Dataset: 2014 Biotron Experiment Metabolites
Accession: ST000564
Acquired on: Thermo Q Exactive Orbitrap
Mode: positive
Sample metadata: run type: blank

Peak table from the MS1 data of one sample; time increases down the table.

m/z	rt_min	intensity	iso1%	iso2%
145.9611	0.68	5.0e4	-	-
139.0505	0.68	4.6e4	-	-
176.0921	0.68	4.6e4	-	-
204.9787	0.68	4.6e4	-	-
118.9289	0.69	9.6e4	-	-
167.1069	0.69	6.5e4	-	-
165.0038	0.69	4.5e4	-	-
213.9790	0.69	3.7e4	-	-
159.9916	0.69	1.7e5	-	-
106.9925	0.69	1.1e5	-	-
177.4960	0.69	1.1e5	-	-
240.9389	0.69	5.8e4	-	-
241.9737	0.69	5.3e4	-	-
135.0668	0.69	5.1e4	-	-
173.9777	0.69	4.6e4	-	-
202.9963	0.69	4.5e4	-	-
178.0094	0.69	4.1e4	-	-
173.0813	0.70	5.0e4	-	-
173.1173	0.70	4.8e4	-	-
185.1537	0.71	6.1e4	-	-
151.9378	0.71	5.1e4	-	-
134.9873	0.72	1.9e5	-	-
166.6183	0.72	5.8e4	-	-
202.9709	0.72	5.8e4	-	-
217.1072	0.72	5.2e4	-	-
164.9707	0.72	4.4e4	-	-
174.9886	0.72	4.0e4	-	-
113.0966	0.72	3.9e4	-	-
144.9478	0.73	8.5e4	-	-
124.9741	0.73	5.2e4	-	-
172.0606	0.74	6.2e4	-	-
167.9442	0.74	5.9e4	-	-
184.9696	0.74	5.8e4	-	-
131.0455	0.74	4.0e4	-	-
329.9176	0.74	3.4e4	-	-
183.9622	0.74	4.9e4	-	-
117.0916	0.74	4.4e4	-	-
159.1494	0.75	1.1e5	-	-
147.9898	0.75	6.0e4	-	-
170.4697	0.75	5.4e4	-	-
183.0511	0.76	7.6e4	-	-
165.9830	0.76	4.8e4	-	-
159.9916	0.76	1.9e5	-	-
160.0232	0.76	1.9e5	-	-
136.9958	0.76	1.1e5	-	-
118.9774	0.76	1.1e5	-	-
136.9715	0.76	1.0e5	-	-
118.9573	0.76	1.0e5	-	-
238.0040	0.76	9.1e4	-	-
183.0123	0.76	7.8e4	-	-
116.1075	0.76	4.5e4	-	-
165.0045	0.76	4.2e4	-	-
174.6160	0.77	8.3e4	-	-
188.9645	0.77	6.7e4	-	-
145.9612	0.77	5.2e4	-	-
156.9780	0.77	5.1e4	-	-
187.0967	0.77	4.9e4	-	-
143.1544	0.77	4.2e4	-	-
185.0810	0.77	3.8e4	-	-
119.0344	0.77	3.5e4	-	-
195.9686	0.78	9.9e4	-	-
206.9589	0.78	4.9e4	-	-
124.0509	0.78	4.0e4	-	-
159.9150	0.78	1.8e5	-	-
186.9930	0.78	9.2e4	-	-
191.9721	0.78	9.1e4	-	-
151.9833	0.78	5.1e4	-	-
212.9465	0.78	5.0e4	-	-
226.0687	0.78	4.8e4	-	-
178.9698	0.79	9.6e4	-	-
199.9964	0.79	7.7e4	-	-
142.9561	0.79	7.3e4	-	-
108.9881	0.79	7.1e4	-	-
334.8545	0.79	6.9e4	-	-
171.0654	0.79	6.5e4	-	-
304.9022	0.79	5.9e4	-	-
160.0969	0.79	5.5e4	-	-
91.0283	0.79	5.1e4	-	-
124.9742	0.79	4.9e4	-	-
101.0353	0.79	4.9e4	-	-
98.0607	0.79	4.8e4	-	-
129.0662	0.79	4.5e4	-	-
187.0167	0.79	4.4e4	-	-
159.9170	0.80	1.7e5	-	-
136.0622	0.80	5.8e4	-	-
194.9917	0.80	5.8e4	-	-
141.9833	0.80	5.5e4	-	-
153.0545	0.80	5.4e4	-	-
176.0921	0.80	4.7e4	-	-
208.0582	0.80	4.2e4	-	-
182.9788	0.80	1.6e5	-	-
169.0088	0.80	1.3e5	-	-
142.0037	0.80	1.1e5	-	-
168.9639	0.80	7.9e4	-	-
147.1130	0.80	6.6e4	-	-
146.9580	0.80	6.2e4	-	-
132.9987	0.80	5.6e4	-	-
174.9885	0.80	5.4e4	-	-
159.9263	0.80	5.4e4	-	-
163.1329	0.80	4.7e4	-	-
137.0602	0.80	4.6e4	-	-
169.9606	0.80	4.6e4	-	-
253.9514	0.80	4.6e4	-	-
165.0047	0.80	4.4e4	-	-
213.9793	0.80	3.6e4	-	-
183.9854	0.81	1.9e5	-	-
102.0346	0.81	1.6e5	-	-
70.0134	0.81	9.1e4	-	-
147.9572	0.81	8.4e4	-	-
131.5741	0.81	7.7e4	-	-
230.9570	0.81	7.1e4	-	-
108.9144	0.81	6.0e4	-	-
145.9410	0.81	5.8e4	-	-
111.0810	0.81	5.2e4	-	-
326.9200	0.81	5.0e4	-	-
280.9619	0.81	5.0e4	-	-
139.9517	0.81	4.3e4	-	-
105.0038	0.81	1.4e5	-	-
206.9647	0.81	5.3e4	-	-
144.1023	0.81	4.7e4	-	-
329.9177	0.81	4.7e4	-	-
217.9201	0.81	4.1e4	-	-
195.0055	0.81	4.0e4	-	-
136.9120	0.82	9.4e4	-	-
138.9862	0.82	8.2e4	-	-
160.0124	0.82	6.3e4	-	-
183.9625	0.82	5.5e4	-	-
154.9419	0.82	5.0e4	-	-
241.8838	0.82	4.6e4	-	-
142.0257	0.82	4.6e4	-	-
357.8706	0.82	4.0e4	-	-
160.0244	0.83	1.6e5	-	-
136.9969	0.83	9.0e4	-	-
142.0045	0.83	8.4e4	-	-
118.9781	0.83	8.3e4	-	-
118.9096	0.83	7.9e4	-	-
281.8865	0.83	4.9e4	-	-
233.0108	0.83	4.8e4	-	-
141.0662	0.83	4.1e4	-	-
224.9488	0.83	3.6e4	-	-
151.0091	0.83	7.6e4	-	-
202.9354	0.83	5.8e4	-	-
140.0819	0.83	3.9e4	-	-
141.9144	0.84	6.8e4	-	-
120.9414	0.84	4.1e4	-	-
115.9705	0.84	1.1e5	-	-
193.1312	0.84	3.7e4	-	-
202.1438	0.84	3.6e4	-	-
167.9985	0.85	4.2e4	-	-
138.9539	0.85	3.6e4	-	-
207.9753	0.85	2.7e4	-	-
165.9829	0.85	5.5e4	-	-
183.1020	0.85	3.6e4	-	-
174.4470	0.85	3.3e4	-	-
236.9072	0.86	1.1e5	-	-
145.9612	0.86	4.6e4	-	-
183.0126	0.86	3.9e4	-	-
185.0809	0.86	3.3e4	-	-
286.8544	0.86	3.1e4	-	-
119.9511	0.86	2.9e4	-	-
167.9773	0.86	1.8e5	-	-
220.8911	0.86	7.7e4	-	-
154.0502	0.86	6.8e4	-	-
210.0610	0.86	5.6e4	-	-
153.0550	0.86	5.0e4	-	-
175.0904	0.86	4.5e4	-	-
143.9652	0.86	3.8e4	-	-
261.9176	0.86	2.7e4	-	-
196.9329	0.87	1.2e5	-	-
238.9015	0.87	4.3e4	-	-
160.0967	0.87	4.2e4	-	-
148.0394	0.87	3.3e4	-	-
194.9436	0.88	8.2e4	-	-
173.1173	0.88	4.2e4	-	-
304.8942	0.88	3.6e4	-	-
142.9483	0.88	8.0e4	-	-
117.1028	0.88	3.2e4	-	-
155.0705	0.89	6.4e4	-	-
116.0112	0.89	6.0e4	-	-
215.0165	0.89	5.0e4	-	-
132.0658	0.89	3.4e4	-	-
199.9882	0.89	3.0e4	-	-
158.0533	0.89	2.6e4	-	-
159.9639	0.89	1.4e5	-	-
156.0425	0.89	8.7e4	-	-
97.0654	0.89	3.2e4	-	-
182.0449	0.89	2.8e4	-	-
90.9774	0.90	1.8e5	-	-
154.0866	0.90	3.4e4	-	-
152.0688	0.90	4.6e4	-	-
241.9738	0.92	2.1e5	-	-
168.9638	0.92	1.9e5	-	-
230.9571	0.92	1.7e5	-	-
182.9369	0.92	1.5e5	-	-
177.9692	0.92	1.5e5	-	-
136.0738	0.92	1.3e5	-	-
91.0581	0.92	1.2e5	-	-
213.9790	0.92	1.1e5	-	-
246.9530	0.92	8.9e4	-	-
187.1265	0.92	6.8e4	-	-
213.9411	0.92	5.9e4	-	-
95.0611	0.92	5.6e4	-	-
102.0214	0.92	2.2e5	-	-
104.5239	0.92	2.1e5	-	-
158.4750	0.92	2.0e5	-	-
212.9467	0.92	1.9e5	-	-
169.9829	0.92	1.8e5	-	-
185.9834	0.92	1.8e5	-	-
151.9834	0.92	1.7e5	-	-
88.5256	0.92	1.6e5	-	-
81.0151	0.92	1.5e5	-	-
97.9921	0.92	1.5e5	-	-
90.0204	0.92	1.4e5	-	-
118.9679	0.92	1.3e5	-	-
228.9423	0.92	1.2e5	-	-
256.9087	0.92	1.0e5	-	-
323.8880	0.92	8.5e4	-	-
72.9377	0.92	8.3e4	-	-
97.0403	0.92	8.2e4	-	-
101.0352	0.92	7.2e4	-	-
307.9153	0.92	6.8e4	-	-
88.9533	0.93	2.1e5	-	-
204.0182	0.93	2.0e5	-	-
190.9786	0.93	2.0e5	-	-
119.9758	0.93	2.0e5	-	-
76.5160	0.93	1.9e5	-	-
156.0143	0.93	1.8e5	-	-
217.9974	0.93	1.8e5	-	-
190.9865	0.93	1.8e5	-	-
187.9807	0.93	1.6e5	-	-
171.0056	0.93	1.5e5	-	-
276.8956	0.93	1.5e5	-	-
186.0188	0.93	1.5e5	-	-
165.0247	0.93	1.5e5	-	-
208.9970	0.93	1.3e5	-	-
98.9760	0.93	1.2e5	-	-
176.0230	0.93	1.2e5	-	-
142.9783	0.93	1.1e5	-	-
228.0076	0.93	1.1e5	-	-
147.9520	0.93	1.1e5	-	-
99.9694	0.93	1.0e5	-	-
112.0068	0.93	9.8e4	-	-
190.9979	0.93	9.4e4	-	-
193.9955	0.93	9.0e4	-	-
140.9493	0.93	8.7e4	-	-
220.9061	0.93	8.7e4	-	-
116.0025	0.93	8.3e4	-	-
123.9775	0.93	8.1e4	-	-
151.9723	0.93	6.8e4	-	-
96.0563	0.93	6.8e4	-	-
114.9881	0.93	2.0e5	-	-
318.8758	0.93	1.8e5	-	-
302.9100	0.93	1.6e5	-	-
180.0183	0.93	1.4e5	-	-
147.0142	0.93	1.3e5	-	-
239.9667	0.93	1.2e5	-	-
167.9629	0.93	1.0e5	-	-
113.5292	0.93	1.0e5	-	-
202.9963	0.93	9.9e4	-	-
267.9138	0.93	9.5e4	-	-
207.9754	0.93	9.1e4	-	-
129.9818	0.93	9.0e4	-	-
183.9856	0.93	8.4e4	-	-
101.5283	0.93	7.5e4	-	-
151.9870	0.93	7.4e4	-	-
191.9601	0.93	7.4e4	-	-
126.9838	0.93	7.3e4	-	-
79.5204	0.94	2.0e5	-	-
141.9837	0.94	1.9e5	-	-
234.9327	0.94	1.6e5	-	-
262.9164	0.94	1.5e5	-	-
289.8893	0.94	1.5e5	-	-
259.9369	0.94	1.3e5	-	-
166.0003	0.94	1.3e5	-	-
307.8996	0.94	1.2e5	-	-
274.9502	0.94	1.2e5	-	-
146.9806	0.94	1.2e5	-	-
140.9166	0.94	9.9e4	-	-
115.9647	0.94	8.0e4	-	-
128.9711	0.94	8.8e4	-	-
112.0185	0.94	7.4e4	-	-
111.0209	0.95	1.3e5	-	-
365.3886	0.95	1.2e5	-	-
259.0201	0.95	1.2e5	-	-
438.3540	0.95	1.0e5	-	-
503.3332	0.95	1.0e5	-	-
176.0921	0.95	9.1e4	-	-
176.1760	0.95	7.0e4	-	-
228.9337	0.95	5.8e4	-	-
458.8559	0.95	2.2e5	-	-
492.8443	0.95	2.1e5	-	-
275.9125	0.95	1.8e5	-	-
348.8679	0.95	1.8e5	-	-
464.8069	0.95	1.8e5	-	-
403.8753	0.95	1.7e5	-	-
264.9164	0.95	1.6e5	-	-
374.3934	0.95	1.5e5	-	-
296.9712	0.95	1.5e5	-	-
246.9439	0.95	1.5e5	-	-
462.8114	0.95	1.4e5	-	-
426.8461	0.95	1.3e5	-	-
418.8598	0.95	1.3e5	-	-
390.8811	0.95	1.3e5	-	-
364.8424	0.95	1.1e5	-	-
353.8803	0.95	1.0e5	-	-
294.9060	0.95	1.0e5	-	-
489.8095	0.95	9.8e4	-	-
594.7650	0.95	9.7e4	-	-
734.7473	0.95	9.0e4	-	-
228.8947	0.95	8.6e4	-	-
287.9319	0.95	8.4e4	-	-
624.7592	0.95	8.3e4	-	-
254.8943	0.95	8.1e4	-	-
300.8790	0.95	7.8e4	-	-
376.9022	0.95	7.5e4	-	-
391.2842	0.95	7.3e4	-	-
427.8467	0.95	6.5e4	-	-
314.9438	0.95	6.0e4	-	-
588.8130	0.95	5.9e4	-	-
366.8787	0.96	2.1e5	-	-
312.9429	0.96	2.0e5	-	-
293.9226	0.96	1.6e5	-	-
262.1057	0.96	1.4e5	-	-
498.7946	0.96	1.4e5	-	-
328.8978	0.96	1.4e5	-	-
750.7211	0.96	1.3e5	-	-
488.8111	0.96	1.2e5	-	-
638.7374	0.96	1.2e5	-	-
371.8914	0.96	1.2e5	-	-
542.8212	0.96	1.2e5	-	-
578.7923	0.96	1.1e5	-	-
376.8636	0.96	1.1e5	-	-
488.8496	0.96	1.1e5	-	-
427.8644	0.96	1.1e5	-	-
508.8162	0.96	9.6e4	-	-
430.3676	0.96	9.2e4	70	-
354.8593	0.96	9.2e4	-	-
482.8193	0.96	9.0e4	-	-
496.7977	0.96	8.7e4	-	-
264.9542	0.96	8.5e4	-	-
288.9300	0.96	8.4e4	-	-
100.5107	0.96	8.1e4	-	-
409.8529	0.96	7.8e4	-	-
398.8696	0.96	7.6e4	-	-
500.7915	0.96	7.5e4	-	-
164.9787	0.96	7.3e4	-	-
515.8607	0.96	7.1e4	-	-
277.9476	0.96	7.0e4	-	-
510.7740	0.96	6.8e4	-	-
430.8361	0.96	6.7e4	-	-
174.1966	0.96	5.7e4	-	-
368.8366	0.96	1.5e5	-	-
508.7790	0.96	1.1e5	-	-
358.8908	0.96	1.1e5	-	-
290.9433	0.96	1.0e5	-	-
504.8212	0.96	9.0e4	-	-
119.9595	0.96	8.5e4	-	-
257.0197	0.96	8.0e4	-	-
190.0713	0.96	7.3e4	-	-
358.8520	0.96	7.0e4	-	-
610.7380	0.96	6.7e4	-	-
249.9167	0.97	2.0e5	-	-
636.7360	0.97	1.6e5	-	-
396.8319	0.97	1.0e5	-	-
137.9698	0.97	1.5e5	-	-
247.9163	0.97	1.4e5	-	-
153.0275	0.97	1.0e5	-	-
350.8260	0.97	9.2e4	-	-
370.8319	0.97	6.4e4	-	-
320.8301	0.97	6.4e4	-	-
158.0926	0.98	2.2e5	-	-
366.8359	0.98	1.7e5	-	-
478.7840	0.98	1.2e5	-	-
168.1232	0.98	7.1e4	-	-
338.8407	0.98	6.4e4	-	-
419.8474	0.98	6.3e4	-	-
126.1282	0.98	5.7e4	-	-
291.8847	0.98	4.7e4	-	-
320.8836	0.98	4.6e4	-	-
151.0294	0.99	2.0e5	-	-
394.8302	0.99	1.8e5	-	-
417.8467	0.99	1.4e5	-	-
376.8202	0.99	1.3e5	-	-
558.7942	0.99	1.2e5	-	-
348.8248	0.99	9.6e4	-	-
386.8641	0.99	9.1e4	-	-
189.0323	0.99	8.7e4	-	-
318.8879	0.99	7.5e4	-	-
334.8760	0.99	4.0e4	-	-
143.0950	0.99	2.1e5	-	-
125.0714	0.99	2.1e5	-	-
352.8589	0.99	1.4e5	-	-
145.1338	0.99	9.1e4	-	-
334.8480	0.99	7.7e4	-	-
168.0941	0.99	6.7e4	-	-
242.0223	0.99	5.9e4	-	-
103.1235	0.99	5.9e4	-	-
400.8395	0.99	5.0e4	-	-
128.1074	0.99	4.4e4	-	-
245.0461	1.00	7.4e4	-	-
